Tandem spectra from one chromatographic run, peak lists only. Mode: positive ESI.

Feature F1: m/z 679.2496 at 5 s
337.1034[471]
338.1095[139]
339.1149[21]
365.1358[999]
366.1397[215]
367.1411[34]
391.0821[24]

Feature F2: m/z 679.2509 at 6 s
337.1038[526]
338.1084[126]
365.0523[23]
365.1361[999]
366.1396[205]
367.1410[24]

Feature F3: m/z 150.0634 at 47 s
77.0395[188]
95.0492[420]
104.9635[31]
105.0355[999]
106.0382[67]
107.0465[31]
150.0641[32]

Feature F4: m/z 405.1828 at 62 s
105.0336[88]
149.0588[78]
163.0759[49]
183.1105[47]
188.0705[40]
199.0648[291]
217.0758[999]
218.0803[80]
227.0647[40]
233.0745[40]
235.0846[202]
245.0707[597]
246.0722[59]
263.0479[40]
263.0828[342]

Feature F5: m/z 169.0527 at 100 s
68.9978[111]
81.0330[60]
84.9616[136]
97.0300[58]
105.0469[85]
111.0093[999]
124.0172[185]
126.0328[397]
141.0572[184]
169.0536[53]

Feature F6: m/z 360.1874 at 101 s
105.0356[902]
140.0489[51]
149.0627[55]
163.0776[999]
164.0820[123]
181.0526[140]
197.0184[49]

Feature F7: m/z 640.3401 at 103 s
164.1103[84]
178.1259[72]
182.1200[59]
194.1197[64]
196.1346[155]
199.1864[115]
227.1792[60]
230.1403[96]
271.1676[51]
277.1962[464]
278.1967[140]
279.2100[59]
289.1902[50]
305.1922[237]
306.1964[70]
307.2049[196]
311.1691[63]
316.2307[91]
317.1888[80]
323.1084[51]
325.2175[93]
326.2126[70]
335.2042[155]
336.2074[59]
337.1072[80]
371.2219[79]
392.1983[112]
394.2394[999]
395.2392[185]
396.2502[60]
406.2400[118]
424.2113[51]
424.2514[359]
425.2532[150]
460.2752[129]
622.3233[88]

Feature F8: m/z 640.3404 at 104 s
164.1102[65]
194.1237[101]
196.1358[195]
197.1415[45]
199.1820[45]
203.1452[49]
212.1314[126]
227.1787[95]
230.1436[113]
277.1962[454]
278.1997[115]
279.2137[94]
281.1516[75]
289.2019[77]
305.1890[255]
307.2065[186]
317.1877[83]
325.2195[128]
326.2094[46]
335.2004[124]
336.2062[51]
337.1075[75]
343.2381[45]
371.2220[45]
392.2108[44]
394.2412[999]
395.2424[288]
396.2530[61]
406.2407[145]
407.2370[54]
424.2529[379]
425.2526[132]
460.2741[107]
604.3103[45]
622.3341[58]
640.3338[58]

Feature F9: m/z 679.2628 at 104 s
337.1105[496]
338.1158[100]
365.0792[28]
365.1425[999]
366.1452[194]
367.1436[37]

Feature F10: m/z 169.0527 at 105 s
68.9998[74]
84.9624[66]
96.0231[31]
97.0278[26]
109.0297[27]
111.0097[999]
112.0138[32]
124.0167[34]
126.0333[294]
141.0562[258]

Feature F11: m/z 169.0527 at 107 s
68.9991[84]
81.0362[24]
84.9617[40]
97.0314[37]
98.0389[23]
109.0284[24]
111.0098[999]
112.0140[32]
124.0180[68]
126.0332[317]
127.0385[38]
141.0578[340]
142.0627[28]
169.0536[32]

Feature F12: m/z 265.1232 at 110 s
83.0629[32]
84.0460[456]
85.0505[24]
91.0561[519]
92.0585[48]
101.0726[35]
102.0567[22]
129.0686[56]
130.0522[999]
131.0554[49]
136.0770[144]
147.0819[48]
159.0780[20]
215.0266[27]

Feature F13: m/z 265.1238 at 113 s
83.0622[31]
84.0464[503]
85.0503[28]
91.0558[486]
92.0600[30]
101.0730[26]
102.0573[22]
129.0683[67]
130.0525[999]
131.0563[44]
136.0786[127]
147.0790[56]

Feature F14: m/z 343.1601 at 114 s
105.0358[961]
106.0401[120]
163.0791[999]
164.0793[37]
181.0521[49]
211.0733[28]
217.0451[32]

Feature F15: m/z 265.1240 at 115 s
83.0614[34]
84.0463[400]
85.0492[22]
91.0561[488]
92.0593[35]
129.0687[54]
130.0527[999]
131.0554[45]
136.0781[109]
147.0791[69]

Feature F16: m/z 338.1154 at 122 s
105.0379[272]
149.0627[357]
163.0808[593]
215.0291[985]
217.0408[297]
285.0694[438]
338.1165[999]

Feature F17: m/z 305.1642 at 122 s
105.0340[14]
119.0928[12]
122.0402[15]
137.0629[243]
138.0648[17]
155.0365[18]
197.0254[11]
215.0262[13]
221.0563[10]
305.1639[999]

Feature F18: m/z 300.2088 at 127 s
85.0409[83]
89.0628[510]
105.0344[125]
113.1094[53]
116.0745[64]
122.0387[56]
133.0889[337]
137.0629[999]
141.1062[304]
147.0823[47]
153.0739[61]
158.1216[59]
177.1142[142]
181.0688[76]
211.1138[102]
283.1844[58]

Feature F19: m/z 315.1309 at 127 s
105.0361[377]
149.0631[999]
150.0663[100]

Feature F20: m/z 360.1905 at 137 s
105.0368[777]
106.0388[61]
149.0649[49]
163.0802[999]
164.0846[150]
181.0548[380]
182.0552[57]
185.0825[46]

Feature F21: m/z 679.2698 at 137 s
185.0820[20]
337.1135[546]
338.1169[106]
365.1454[999]
366.1498[237]
367.1496[38]

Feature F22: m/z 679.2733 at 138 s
337.0656[24]
337.1151[577]
338.1189[111]
365.1473[999]
366.1489[214]
367.1521[33]

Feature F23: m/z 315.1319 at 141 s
102.0942[178]
105.0367[375]
106.0404[32]
115.0419[21]
123.1195[62]
128.1099[24]
149.0640[999]
150.0675[80]

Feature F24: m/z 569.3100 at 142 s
86.0996[34]
164.1121[122]
178.1281[20]
186.1177[22]
196.1385[177]
197.1432[26]
210.1184[44]
212.1342[48]
230.1460[66]
245.1938[134]
277.1986[55]
323.2065[999]
324.2092[208]
325.2139[35]
335.2053[25]
337.1160[21]
353.2169[130]
354.2194[33]
371.2299[145]
372.2317[35]
389.2399[87]
390.2438[21]
533.2845[80]
551.2990[28]

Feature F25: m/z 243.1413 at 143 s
69.0737[35]
84.0473[999]
85.0519[63]
86.0992[803]
87.1003[30]
95.0541[31]
102.0949[83]
105.0715[30]
109.0684[35]
128.0381[48]
129.0698[183]
132.1067[152]
169.0183[28]
169.1353[30]
171.0395[61]
197.1361[142]
199.0699[35]
201.0482[78]
217.0808[112]
219.0586[64]
225.0537[29]

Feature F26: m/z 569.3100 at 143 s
86.0998[36]
132.1053[21]
164.1116[110]
186.1176[33]
194.1243[28]
196.1395[203]
197.1419[26]
210.1186[56]
212.1322[26]
230.1450[78]
245.1938[120]
277.1992[55]
323.2065[999]
324.2102[213]
325.2172[36]
335.2079[23]
353.2185[153]
354.2213[34]
371.2286[178]
372.2322[38]
389.2407[130]
390.2446[24]
392.2042[33]
533.2874[79]
534.2889[20]
551.2982[38]

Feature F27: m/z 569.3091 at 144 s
86.0992[46]
164.1118[123]
168.1066[21]
186.1173[52]
194.1233[31]
196.1388[268]
197.1424[39]
210.1183[71]
212.1337[50]
230.1455[95]
245.1930[143]
277.1987[58]
323.2062[999]
324.2093[197]
325.2154[42]
335.2064[42]
353.2184[183]
354.2205[44]
371.2292[231]
372.2331[55]
389.2397[143]
390.2435[28]
392.2043[33]
533.2863[86]
551.2975[31]

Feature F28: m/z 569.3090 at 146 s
86.0991[47]
164.1113[124]
178.1270[21]
186.1181[52]
194.1224[31]
196.1385[296]
197.1421[39]
210.1183[62]
212.1344[45]
230.1448[107]
245.1931[140]
277.1992[60]
323.2060[999]
324.2092[184]
325.2157[36]
335.2076[35]
353.2177[189]
354.2209[34]
371.2288[236]
372.2310[47]
389.2401[134]
390.2430[27]
392.2041[33]
533.2859[74]
534.2901[22]
551.2969[36]

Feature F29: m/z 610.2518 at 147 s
126.0252[808]
135.0841[131]
208.0698[298]
209.1379[251]
223.1540[136]
227.1498[192]
253.1651[121]
315.2206[235]
321.2297[340]
331.2147[616]
332.2176[175]
333.2312[999]
334.2346[187]
335.2452[240]
337.1145[171]
337.2254[193]
339.2423[164]
349.2273[433]
350.2288[149]
351.2423[380]
365.1428[112]
446.2483[320]
448.2620[136]
458.2479[556]
459.2517[175]
460.2649[194]
462.2436[247]
464.2593[509]
465.2647[135]
474.2459[410]
475.2431[126]
476.2610[382]
477.2641[175]
478.2697[119]
494.2722[360]
495.2757[133]

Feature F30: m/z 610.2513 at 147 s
126.0256[999]
135.0847[121]
208.0695[268]
209.1380[204]
223.1551[176]
227.1511[200]
253.1671[166]
293.1968[103]
303.2178[105]
315.2194[339]
321.2305[394]
322.2354[166]
331.2151[720]
332.2190[200]
333.2303[925]
334.2356[237]
335.2453[105]
337.1130[219]
339.2422[148]
349.2256[463]
351.2426[442]
352.2436[110]
446.2513[251]
447.2489[118]
458.2493[705]
459.2503[212]
462.2428[135]
464.2606[524]
465.2642[114]
474.2440[319]
475.2482[113]
476.2607[428]
477.2690[182]
478.2659[105]
494.2750[409]
495.2770[104]

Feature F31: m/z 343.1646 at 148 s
85.0317[56]
105.0372[999]
106.0404[50]
116.0748[30]
144.1072[38]
149.1008[26]
153.0609[103]
154.0664[57]
163.0501[27]
163.0802[945]
164.0828[81]
176.0939[38]
185.0852[103]
198.0803[29]

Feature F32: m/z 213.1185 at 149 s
79.0586[72]
95.0514[265]
105.0372[999]
105.0730[62]
106.0404[183]
107.0509[101]
123.0472[73]
135.0853[124]
149.0645[388]
152.0488[52]
167.0745[263]

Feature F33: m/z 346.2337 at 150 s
85.0304[30]
105.0363[60]
106.0405[33]
107.0892[28]
110.0408[24]
125.0633[169]
139.0432[66]
149.1002[24]
153.0592[742]
154.0657[325]
155.0719[67]
163.0793[51]
170.0648[69]
185.0866[999]
186.0896[89]
346.2320[55]

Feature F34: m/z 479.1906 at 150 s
85.0308[79]
87.0463[60]
97.0307[78]
115.0419[145]
133.0531[95]
153.0591[264]
154.0667[90]
167.0750[508]
170.0617[154]
178.0682[233]
181.0920[137]
182.0634[200]
183.0686[59]
184.0781[68]
185.0857[888]
186.0901[104]
194.0628[749]
195.0694[260]
196.0773[74]
197.0868[804]
198.0897[148]
209.0865[999]
210.0929[111]
219.1082[82]
220.0803[75]
221.0859[156]
223.1016[87]
227.0981[624]
228.1007[88]
235.1024[118]
236.0737[67]
251.0991[312]
251.1328[633]
263.0995[413]
264.1029[65]
281.1094[319]

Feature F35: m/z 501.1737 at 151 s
97.0325[6]
98.9792[8]
115.0427[6]
127.0424[6]
153.0591[31]
154.0664[18]
170.0602[10]
177.0132[12]
185.0859[145]
186.0900[23]
187.0914[8]
189.0122[7]
201.0085[7]
202.0571[9]
203.0284[8]
206.0604[10]
219.0273[13]
223.0653[7]
227.0983[6]
237.0353[14]
259.0733[25]
268.0775[17]
277.0780[8]
301.0909[10]
313.0698[16]
314.0741[6]
317.0930[27]
318.1031[7]
343.0822[8]
351.1130[12]
369.1284[10]
403.1047[32]
427.1061[11]
471.1226[8]
486.1456[7]
501.1742[999]

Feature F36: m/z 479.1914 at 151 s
85.0321[91]
87.0471[73]
97.0316[124]
115.0426[86]
133.0529[77]
153.0596[170]
154.0659[129]
166.0682[66]
167.0755[520]
168.0783[73]
170.0620[168]
178.0682[259]
181.0905[137]
182.0629[154]
184.0778[80]
185.0865[999]
186.0898[80]
194.0633[881]
195.0708[243]
196.0774[72]
197.0867[829]
198.0906[91]
209.0869[979]
210.0916[119]
219.1078[87]
221.0880[194]
223.1031[117]
227.0992[722]
228.1015[87]
235.1021[136]
236.0742[93]
251.0989[299]
251.1339[544]
252.1358[100]
263.0994[394]
281.1111[295]

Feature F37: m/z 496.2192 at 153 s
87.0474[46]
97.0312[24]
115.0432[46]
125.0623[34]
133.0530[30]
153.0593[232]
154.0668[80]
159.0015[24]
167.0733[53]
170.0616[49]
185.0866[999]
186.0915[82]
194.0633[81]
195.0686[24]
197.0883[59]
209.0870[116]
227.0988[72]
251.0994[45]
251.1357[32]
259.0749[24]
263.0961[21]
268.0792[21]
281.1096[53]
283.1624[37]
337.1175[45]
403.1021[25]

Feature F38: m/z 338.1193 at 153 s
105.0367[523]
105.0734[285]
153.0614[251]
338.1202[999]

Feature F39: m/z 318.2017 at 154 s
79.0571[37]
83.0886[205]
85.0318[999]
93.0727[72]
95.0872[49]
97.0686[36]
105.0372[250]
106.0408[111]
111.0839[217]
121.0689[104]
129.0954[68]
139.0799[522]
140.0830[38]
144.1073[239]
149.0646[521]
150.0680[362]
151.0755[38]
152.0519[38]
157.0912[836]
158.0952[54]
166.0664[48]
167.0759[112]
175.1021[397]
178.0669[97]
179.0389[52]
182.0634[224]
185.0844[44]
194.0644[209]
195.0673[52]
197.0874[116]
209.0877[56]
213.1176[45]
241.1170[150]
259.1262[160]
260.1326[42]
318.2018[599]

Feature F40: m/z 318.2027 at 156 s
69.0714[23]
79.0584[26]
83.0897[126]
85.0318[999]
86.0366[42]
93.0735[37]
95.0877[35]
97.0690[24]
102.0945[31]
105.0376[175]
106.0393[106]
111.0843[227]
121.0683[92]
129.0922[56]
139.0804[417]
140.0814[23]
144.1071[212]
145.1084[25]
149.0646[360]
150.0688[337]
157.0914[661]
158.0949[66]
167.0759[34]
175.1027[316]
176.1068[29]
182.0644[53]
194.0650[58]
197.0853[61]
213.1194[35]
220.0809[22]
241.1135[107]
259.1259[168]
318.2029[491]

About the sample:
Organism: Homo sapiens
MS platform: maXis
Preparation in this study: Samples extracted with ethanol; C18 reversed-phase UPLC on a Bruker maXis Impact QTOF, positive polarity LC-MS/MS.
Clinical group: healthy late preterm infant
Method: C18 RP-UPLC maXis Impact positive mode
Material: feces
